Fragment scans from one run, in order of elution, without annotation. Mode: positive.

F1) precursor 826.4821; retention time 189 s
strong (>30%): 383.2834 444.1904 156.0795 256.1771 571.2935
medium (5-30%): 359.1345 213.1426 384.2869 116.0433 826.4805

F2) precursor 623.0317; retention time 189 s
strong (>30%): 623.0315 540.0033 477.9858
medium (5-30%): 558.0151 455.9826 393.9637 475.9893 415.9666 413.9703 541.0073

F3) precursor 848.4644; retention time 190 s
strong (>30%): 848.4646
medium (5-30%): 708.3406 593.2770
weak (<5%): 594.2790 709.3454 412.1588 710.3428 444.1931 595.2745 466.1698

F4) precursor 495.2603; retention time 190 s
strong (>30%): 212.0678 268.0982 467.2643 97.0351
medium (5-30%): 127.0064 211.1151 155.0049 495.2619 468.2686 129.0222

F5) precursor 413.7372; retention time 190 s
strong (>30%): 100.0828 182.0428 116.0427 331.1377 383.2829 256.1775
medium (5-30%): 121.0379 123.0910 359.1316 243.1538

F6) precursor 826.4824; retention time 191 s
strong (>30%): 383.2831 444.1905 156.0797 256.1768 571.2935
medium (5-30%): 359.1342 213.1428 384.2872 116.0436 128.0813

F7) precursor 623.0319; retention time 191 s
strong (>30%): 623.0312 540.0040 477.9857
medium (5-30%): 558.0145 475.9909 393.9638 455.9829 413.9707 415.9668 541.0068

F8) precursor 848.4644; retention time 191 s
strong (>30%): 848.4637
medium (5-30%): 593.2764
weak (<5%): 708.3415 709.3458 594.2794 412.1617 466.1696 444.1935 359.1313 710.3482

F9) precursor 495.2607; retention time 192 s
strong (>30%): 212.0679 268.0981 467.2659 97.0355
medium (5-30%): 155.0050 211.1154 382.1710 495.2593 280.1363 127.0075

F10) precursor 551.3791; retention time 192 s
strong (>30%): 223.1894 167.0602 129.0770 155.0582 377.2695
medium (5-30%): 240.2182 238.1409 395.2838 266.2351 139.0624

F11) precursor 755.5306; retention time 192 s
strong (>30%): 755.5304

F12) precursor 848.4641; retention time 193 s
strong (>30%): 848.4644
medium (5-30%): 708.3430 593.2760
weak (<5%): 709.3454 594.2802 710.3486 484.1836 444.1935 412.1605 466.1771

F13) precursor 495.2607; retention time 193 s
strong (>30%): 212.0681 268.0981 467.2655 97.0351
medium (5-30%): 468.2663 155.0048 127.0074 382.1726 280.1339 495.2623

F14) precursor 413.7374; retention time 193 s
strong (>30%): 100.0828 182.0436 331.1367 383.2833 116.0434
medium (5-30%): 123.0902 256.1758 373.2203 121.0392 243.1544

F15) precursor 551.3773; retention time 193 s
strong (>30%): 223.1895 167.0606 129.0773 240.2166 377.2715 155.0579 139.0624 238.1393
medium (5-30%): 395.2851 284.1501

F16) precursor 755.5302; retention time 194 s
strong (>30%): 755.5303
weak (<5%): 723.5076

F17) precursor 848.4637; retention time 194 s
strong (>30%): 848.4643
medium (5-30%): 708.3414 593.2780
weak (<5%): 709.3480 594.2749 574.3690 444.1928 573.3531 484.1826 412.1641

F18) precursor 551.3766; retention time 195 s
strong (>30%): 167.0600 223.1889 238.1393 155.0587 377.2747 129.0764 312.2428 240.2183 266.2343
medium (5-30%): 139.0615

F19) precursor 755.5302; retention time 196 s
strong (>30%): 755.5303
weak (<5%): 752.4664 753.4710

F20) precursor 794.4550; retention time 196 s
strong (>30%): 199.1254
medium (5-30%): 794.4539 156.0804 128.0812 171.1284 481.2474 200.1296 453.2562 100.0824 596.3120

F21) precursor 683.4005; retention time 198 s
strong (>30%): 683.3996
medium (5-30%): 495.2904 429.1686 681.3691
weak (<5%): 496.2944 311.2450 430.1724 680.3789 211.0798 649.1732

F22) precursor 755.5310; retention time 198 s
strong (>30%): 755.5318
medium (5-30%): 752.4703
weak (<5%): 753.1812 753.4636 753.5485 325.2283

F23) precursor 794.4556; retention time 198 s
strong (>30%): 199.1253 794.4568 156.0797
medium (5-30%): 171.1286 128.0819 200.1286 481.2479 453.2494 552.2925 100.0820

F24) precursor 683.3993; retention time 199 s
strong (>30%): 683.3990
medium (5-30%): 495.2908 681.3771 429.1673
weak (<5%): 496.2955 311.2429 211.0742 521.3391 312.2504 430.1687

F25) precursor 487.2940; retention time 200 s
strong (>30%): 375.1646 319.0995 263.0339
medium (5-30%): 376.1673 320.1035 431.2307 264.0368
weak (<5%): 377.1725 432.2303 337.1105

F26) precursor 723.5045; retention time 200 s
strong (>30%): 723.5042
medium (5-30%): 109.0749
weak (<5%): 720.4934 141.0675 721.4040 189.0919 721.2676 721.4899 153.0673

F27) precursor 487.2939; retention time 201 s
strong (>30%): 375.1645 319.0992 263.0330
medium (5-30%): 376.1672 320.1022 431.2273 264.0381
weak (<5%): 432.2312 377.1700 393.1741

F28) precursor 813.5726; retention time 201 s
strong (>30%): 813.5724
weak (<5%): 257.1590 531.2533 811.4802 184.0241 509.2783 101.0310

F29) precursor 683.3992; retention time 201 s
strong (>30%): 683.3996
medium (5-30%): 681.3820 495.2905 429.1722
weak (<5%): 496.2940 653.2570 439.2234 211.0778 311.2468 430.1711

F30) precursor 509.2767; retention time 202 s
strong (>30%): 509.2755 507.3257
medium (5-30%): 453.2083
weak (<5%): 396.2622 146.0572 454.2208 241.0882 291.1080 424.2508

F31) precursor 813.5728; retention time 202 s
strong (>30%): 813.5726
weak (<5%): 531.2624 101.0307

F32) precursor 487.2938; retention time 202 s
strong (>30%): 375.1649 319.0996 263.0333
medium (5-30%): 376.1687 320.1040 431.2272
weak (<5%): 264.0366 377.1722 393.1752 432.2343

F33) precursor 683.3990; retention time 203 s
strong (>30%): 683.4006 681.3830
medium (5-30%): 429.1678 495.2913 439.2316 653.2663
weak (<5%): 496.2911 265.1274 654.2635 211.0779

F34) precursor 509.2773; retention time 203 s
strong (>30%): 509.2763 507.3258
medium (5-30%): 453.2130
weak (<5%): 396.2603 434.2346

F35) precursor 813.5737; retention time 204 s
strong (>30%): 813.5733
weak (<5%): 257.1606

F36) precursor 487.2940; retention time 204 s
strong (>30%): 375.1644 319.0986 263.0329
medium (5-30%): 376.1671 320.1032 431.2296 264.0336
weak (<5%): 377.1725 393.1736 337.1136

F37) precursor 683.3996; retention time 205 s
strong (>30%): 681.3828 683.3972
medium (5-30%): 439.2245 653.2595 583.1694 600.1708 669.1664 265.1317 495.2910 440.2206

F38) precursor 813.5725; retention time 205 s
strong (>30%): 813.5734
weak (<5%): 101.0297 184.0227 140.0810 183.1181

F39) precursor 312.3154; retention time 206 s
strong (>30%): 312.3163
medium (5-30%): 282.3009 294.3032 95.0558 97.0708 123.0902 310.2982 268.2857 109.0728
weak (<5%): 81.0363

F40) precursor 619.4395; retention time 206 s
strong (>30%): 540.0038 619.4388 477.9857 558.0150
medium (5-30%): 393.9639 475.9902 455.9829 415.9670 331.9438 413.9703

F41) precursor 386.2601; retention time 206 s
strong (>30%): 386.2590
medium (5-30%): 137.0205
weak (<5%): 324.3140

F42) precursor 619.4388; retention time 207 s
strong (>30%): 619.4387 540.0039
medium (5-30%): 477.9857 558.0160 455.9823 393.9644 475.9900 415.9656 413.9713 331.9439

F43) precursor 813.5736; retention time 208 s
strong (>30%): 813.5735
weak (<5%): 101.0311 781.5703 811.4421 754.2575 564.1899

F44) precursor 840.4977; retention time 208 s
strong (>30%): 397.2994 444.1909 156.0795 837.5585 359.1346 571.2936 270.1929
medium (5-30%): 213.1428 398.3026 840.4977

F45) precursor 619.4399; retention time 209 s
strong (>30%): 619.4392 540.0039 477.9847
medium (5-30%): 558.0152 393.9641 475.9888 455.9822 413.9715 331.9450 415.9669

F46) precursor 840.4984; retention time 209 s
strong (>30%): 397.3000 444.1911 837.5560 156.0800 838.5589 571.2947 270.1936 359.1342
medium (5-30%): 840.4924 783.3312

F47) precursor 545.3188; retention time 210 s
strong (>30%): 545.3187 375.1655
medium (5-30%): 345.1679 259.0940 319.1009 431.2321 376.1693 390.2592
weak (<5%): 277.1259 346.1681

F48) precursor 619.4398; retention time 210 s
strong (>30%): 619.4398 540.0043 477.9856
medium (5-30%): 558.0161 393.9648 475.9901 455.9832 413.9713 331.9438 415.9656

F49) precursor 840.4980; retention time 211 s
strong (>30%): 397.2999 837.5560 444.1905 156.0795 571.2946 838.5577 213.1427
medium (5-30%): 359.1358 783.3317 398.3044

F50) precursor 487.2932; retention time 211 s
strong (>30%): 375.1648 319.0992 263.0329
medium (5-30%): 376.1695 320.1029 431.2304 377.1703
weak (<5%): 264.0358 432.2299 321.1064

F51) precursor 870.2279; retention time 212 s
strong (>30%): 774.2307 870.2267 776.2260 775.2324 834.2473
medium (5-30%): 836.2457 835.2530 810.2065 812.2033 777.2288

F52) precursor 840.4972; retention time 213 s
strong (>30%): 397.2982 444.1901 837.5579 270.1941 156.0792 571.2964 359.1343 383.2843 838.5575 783.3316

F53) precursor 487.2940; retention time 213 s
strong (>30%): 375.1650 319.0993 263.0333
medium (5-30%): 376.1687 320.1061 431.2294
weak (<5%): 393.1779 377.1727 81.0368 432.2318

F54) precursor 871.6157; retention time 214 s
strong (>30%): 871.6156 774.2275
medium (5-30%): 834.2489 776.2266 775.2320 810.2031 835.2514 836.2509 394.0777 777.2336

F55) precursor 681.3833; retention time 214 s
strong (>30%): 681.3829
medium (5-30%): 425.2097 507.2897
weak (<5%): 559.3581 426.2144 508.2955 279.1449 409.2124 251.1105 577.3731

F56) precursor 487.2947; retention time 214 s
strong (>30%): 375.1653 319.0984 263.0326
medium (5-30%): 376.1705 320.1024 431.2303 420.2263 377.1743 264.0408
weak (<5%): 450.2362

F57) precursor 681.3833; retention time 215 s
strong (>30%): 681.3834
medium (5-30%): 425.2102 507.2915 426.2139
weak (<5%): 251.1112 279.1446 559.3574 508.2955 321.1635 560.3600

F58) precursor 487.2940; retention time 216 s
strong (>30%): 375.1646 319.0984 263.0346
medium (5-30%): 450.2320 376.1687 431.2288 147.0931 320.1054 161.1119 414.2550

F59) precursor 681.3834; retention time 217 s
strong (>30%): 681.3829
medium (5-30%): 425.2091 507.2904 426.2137
weak (<5%): 251.1122 279.1439 508.2956 559.3574 427.2186 321.1643

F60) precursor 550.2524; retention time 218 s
strong (>30%): 550.2526
medium (5-30%): 514.2764 280.1015 153.0275 264.1074 515.2777 246.0918 518.2227 369.1609 247.1552

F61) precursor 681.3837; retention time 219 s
strong (>30%): 681.3829
medium (5-30%): 425.2096 507.2908 426.2122
weak (<5%): 251.1116 279.1432 508.2925 559.3612 427.2165 215.0719

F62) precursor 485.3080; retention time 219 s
strong (>30%): 450.2328 375.1647 319.0997
medium (5-30%): 414.2589 452.2284 451.2356 263.0350 147.0948 415.2646 161.1119

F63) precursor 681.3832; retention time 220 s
strong (>30%): 681.3830
medium (5-30%): 425.2087 507.2909 426.2147
weak (<5%): 251.1120 279.1444 508.2938 427.2138 252.1130

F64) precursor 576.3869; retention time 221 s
strong (>30%): 576.3852 428.2727
medium (5-30%): 544.3599 460.2990 545.3651 429.2766 306.1932 461.3018
weak (<5%): 416.3102 348.2071

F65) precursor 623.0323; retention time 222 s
strong (>30%): 623.0320 540.0041 477.9851 558.0161
medium (5-30%): 475.9906 393.9642 455.9839 413.9708 331.9446 415.9668

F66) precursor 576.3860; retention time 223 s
strong (>30%): 576.3865 428.2734
medium (5-30%): 544.3603 460.2988 545.3643 429.2749 306.1959
weak (<5%): 416.3062 461.3044 400.2749

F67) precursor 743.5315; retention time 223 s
strong (>30%): 743.5297
medium (5-30%): 741.5114 682.3888
weak (<5%): 741.4431 441.2047 681.3777 707.4033 311.2446 457.1938 708.4055

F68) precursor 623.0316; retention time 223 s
strong (>30%): 623.0316 540.0041 477.9858 558.0159
medium (5-30%): 475.9901 393.9647 194.0486 455.9831 413.9717 415.9667

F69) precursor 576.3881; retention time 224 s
strong (>30%): 576.3860 428.2726 544.3579
medium (5-30%): 460.2997 545.3589 429.2755 306.1926 461.3020
weak (<5%): 416.3108 430.2751

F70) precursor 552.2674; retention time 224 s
strong (>30%): 552.2662 178.1021
medium (5-30%): 516.2911 439.1812 403.2008 264.1070 196.1155 517.2978 161.0732 294.1932

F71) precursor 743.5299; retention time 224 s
strong (>30%): 743.5286
medium (5-30%): 741.5144 741.4518 707.3941 457.1964 495.2877 740.4366
weak (<5%): 613.3207 537.2200

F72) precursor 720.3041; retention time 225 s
strong (>30%): 591.2599 592.2630 531.2371
medium (5-30%): 559.2322 720.3040 532.2410 593.2653 560.2357 515.2419 561.4471

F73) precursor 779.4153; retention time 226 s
strong (>30%): 779.4152 494.2240
medium (5-30%): 308.1656 496.2238 495.2263 777.4043 209.0245 310.1604 777.5383
weak (<5%): 492.2064

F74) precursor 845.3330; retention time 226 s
strong (>30%): 785.3298 783.3318 721.4137 784.3357 765.4026 786.3338
medium (5-30%): 845.3304 766.4051 389.1733 843.4564

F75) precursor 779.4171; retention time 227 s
strong (>30%): 779.4162 494.2253
medium (5-30%): 308.1647 496.2248 495.2283 209.0244 777.5348 777.4010 310.1618
weak (<5%): 492.2072

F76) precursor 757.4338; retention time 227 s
strong (>30%): 250.2021 219.1576
medium (5-30%): 251.2055 286.1803 472.2416 121.0742 191.1593 220.1603 128.0822 288.1787

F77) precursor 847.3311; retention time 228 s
strong (>30%): 783.3311 785.3306 721.4152 786.3329 765.4073 784.3394
medium (5-30%): 844.4568 847.3285 845.3356 389.1734

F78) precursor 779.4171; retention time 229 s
strong (>30%): 779.4170 494.2241
medium (5-30%): 308.1650 777.5370 496.2228 495.2274 209.0241
weak (<5%): 310.1624 309.1698 127.0500

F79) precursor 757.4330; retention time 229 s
strong (>30%): 250.2022 219.1582
medium (5-30%): 286.1806 251.2046 121.0752 472.2409 220.1615 107.0569 163.1249 288.1781

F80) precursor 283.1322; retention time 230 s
strong (>30%): 237.1041
medium (5-30%): 208.0823 224.1142 246.1095 230.0949 223.0957 238.1088 209.0897 201.0741 244.1141

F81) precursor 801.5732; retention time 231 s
strong (>30%): 801.5714
medium (5-30%): 799.5588 798.5099
weak (<5%): 797.5120 724.4354 584.3235 780.4969 798.4159 683.4292 723.4241

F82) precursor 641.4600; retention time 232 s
strong (>30%): 641.4608
medium (5-30%): 639.2812
weak (<5%): 621.2704 622.2772 566.2510 562.2563 580.2667 572.2191 589.2432 539.2392

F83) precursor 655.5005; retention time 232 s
strong (>30%): 639.2825 173.1323 579.2552 115.0847 607.2526
medium (5-30%): 625.2686 623.2485 640.2836 608.2560 598.2845

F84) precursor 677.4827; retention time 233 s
strong (>30%): 677.4819
weak (<5%): 141.0669 141.1025 109.0735 167.0857 193.1032 453.2050

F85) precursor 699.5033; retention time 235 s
strong (>30%): 699.5037
weak (<5%): 669.2916 697.4108 667.4775

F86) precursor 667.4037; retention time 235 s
strong (>30%): 667.4039
medium (5-30%): 495.2896 413.1725
weak (<5%): 496.2927 311.2487 593.2490 414.1738 507.3657 257.1602 195.0797

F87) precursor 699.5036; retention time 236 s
strong (>30%): 699.5032

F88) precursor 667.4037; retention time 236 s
strong (>30%): 667.4037
medium (5-30%): 495.2902 413.1720
weak (<5%): 496.2934 311.2462 507.3647 325.2268 497.2984 473.3084 195.0801

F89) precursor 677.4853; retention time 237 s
strong (>30%): 677.4825
medium (5-30%): 109.0730 141.0677 141.1036
weak (<5%): 193.1034 167.0857 495.2871 219.1214 245.1392 425.1709

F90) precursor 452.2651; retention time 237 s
strong (>30%): 384.2597 398.2759
medium (5-30%): 386.2572 385.2627 120.0758 348.2819 420.2368 400.2741 416.2863 399.2800

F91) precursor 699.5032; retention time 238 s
strong (>30%): 699.5035

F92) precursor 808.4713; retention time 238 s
strong (>30%): 156.0795 808.4700 213.1419 481.2490 128.0816
medium (5-30%): 566.3026 355.1571 389.1453 182.0980 100.0828

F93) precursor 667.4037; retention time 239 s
strong (>30%): 667.4043
medium (5-30%): 495.2908 413.1730 496.2925
weak (<5%): 507.3641 311.2487 325.2276 251.1858 109.0732 497.2889

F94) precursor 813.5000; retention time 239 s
strong (>30%): 813.5008 711.3940 613.3175 739.4273 810.4743 156.0797
medium (5-30%): 740.4316 637.3169 712.3977 569.2912

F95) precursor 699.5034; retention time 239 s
strong (>30%): 699.5035
weak (<5%): 696.4020 697.4068

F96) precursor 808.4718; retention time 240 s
strong (>30%): 156.0793 808.4699 481.2479 128.0811 213.1428
medium (5-30%): 355.1569 566.3040 453.2516 182.0980 723.4166

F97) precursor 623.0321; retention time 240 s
strong (>30%): 623.0314 540.0046 477.9853
medium (5-30%): 558.0158 608.2623 393.9637 475.9897 536.2410 455.9836 477.2252

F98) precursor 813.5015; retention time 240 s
strong (>30%): 813.5005 711.3944 739.4257 637.3211
medium (5-30%): 613.3220 712.3981 810.4744 156.0797 740.4264 721.4136

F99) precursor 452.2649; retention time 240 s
strong (>30%): 384.2597
medium (5-30%): 398.2754 386.2574 385.2629 120.0753 348.2810 420.2368 400.2728 422.2364 399.2805

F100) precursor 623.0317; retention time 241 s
strong (>30%): 623.0314 540.0045 477.9862
medium (5-30%): 558.0157 393.9646 475.9911 455.9826 608.2636 413.9709 477.2241

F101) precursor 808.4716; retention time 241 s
strong (>30%): 156.0796 808.4714 213.1425
medium (5-30%): 128.0810 481.2479 566.3033 355.1576 389.1468 243.1565 453.2545

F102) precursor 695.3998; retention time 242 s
strong (>30%): 695.3996
medium (5-30%): 439.2256
weak (<5%): 279.1451 440.2309 141.0668 109.0735 521.3054 167.0854 141.1036 193.1030

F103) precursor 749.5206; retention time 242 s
strong (>30%): 749.5198
medium (5-30%): 747.4734
weak (<5%): 494.2255 141.0662 462.2811 209.0235 495.2290 311.2513 496.2290 308.1658

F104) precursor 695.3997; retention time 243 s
strong (>30%): 695.3987
medium (5-30%): 439.2258
weak (<5%): 440.2298 279.1443 521.3076 265.1268 109.0732 441.2361 280.1496 141.1036

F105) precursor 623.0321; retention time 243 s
strong (>30%): 623.0319 540.0039 477.9855
medium (5-30%): 558.0147 475.9897 393.9636 455.9827 413.9712 415.9672 331.9438

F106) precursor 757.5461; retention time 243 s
strong (>30%): 757.5460
weak (<5%): 251.1872 325.2272 695.3992 575.4290 696.4064 479.3337

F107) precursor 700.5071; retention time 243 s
strong (>30%): 697.4072 700.5075
medium (5-30%): 698.4059 696.4015 441.2319 440.2303
weak (<5%): 567.3144 439.2245 495.2884 609.3642

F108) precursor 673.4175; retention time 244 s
strong (>30%): 143.0466 115.0484 221.1375 111.0163 225.1319
medium (5-30%): 99.0144 257.1602 207.1207 147.0934 161.1100

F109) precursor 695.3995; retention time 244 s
strong (>30%): 695.3994
medium (5-30%): 439.2259
weak (<5%): 279.1448 440.2303 521.3070 265.1281 280.1478 441.2285 522.3098

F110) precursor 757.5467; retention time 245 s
strong (>30%): 757.5464
weak (<5%): 325.2285 251.1877 695.4005 696.4000

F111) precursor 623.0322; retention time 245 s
strong (>30%): 623.0316 540.0042 477.9853
medium (5-30%): 558.0161 475.9905 455.9832 393.9635 413.9713 415.9665 541.0076

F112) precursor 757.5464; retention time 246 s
strong (>30%): 757.5463
weak (<5%): 695.4008 696.4017 325.2276 251.1871 575.4308

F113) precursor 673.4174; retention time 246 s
strong (>30%): 143.0465 111.0163 115.0483 225.1322
medium (5-30%): 207.1202 99.0146 221.1369 175.0756 137.1083 161.1107

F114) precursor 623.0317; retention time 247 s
strong (>30%): 623.0320 540.0040
medium (5-30%): 477.9859 558.0157 475.9894 393.9651 455.9828 413.9722 415.9666 331.9441

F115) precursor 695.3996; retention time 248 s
strong (>30%): 695.3994
medium (5-30%): 439.2258
weak (<5%): 279.1445 440.2291 521.3063 265.1277 441.2322 522.3115 280.1490 651.4069

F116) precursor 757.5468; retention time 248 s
strong (>30%): 757.5464
weak (<5%): 325.2275 251.1868 695.3999

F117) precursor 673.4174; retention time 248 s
strong (>30%): 143.0464 225.1323 111.0163 115.0482
medium (5-30%): 161.1102 207.1200 221.1376 137.1082 99.0147 175.0756

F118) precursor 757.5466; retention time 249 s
strong (>30%): 757.5463
weak (<5%): 325.2266 251.1867 494.2251 575.4259 695.3996

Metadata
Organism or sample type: Moorena bouillonii
Mass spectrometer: impact HD
Material: cyanobacterial biomass
Shrimp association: shrimp
Extract: dichloromethane-methanol (2:1)
Setting: Solomon Islands
Dataset: Moorena bouillonii extracts
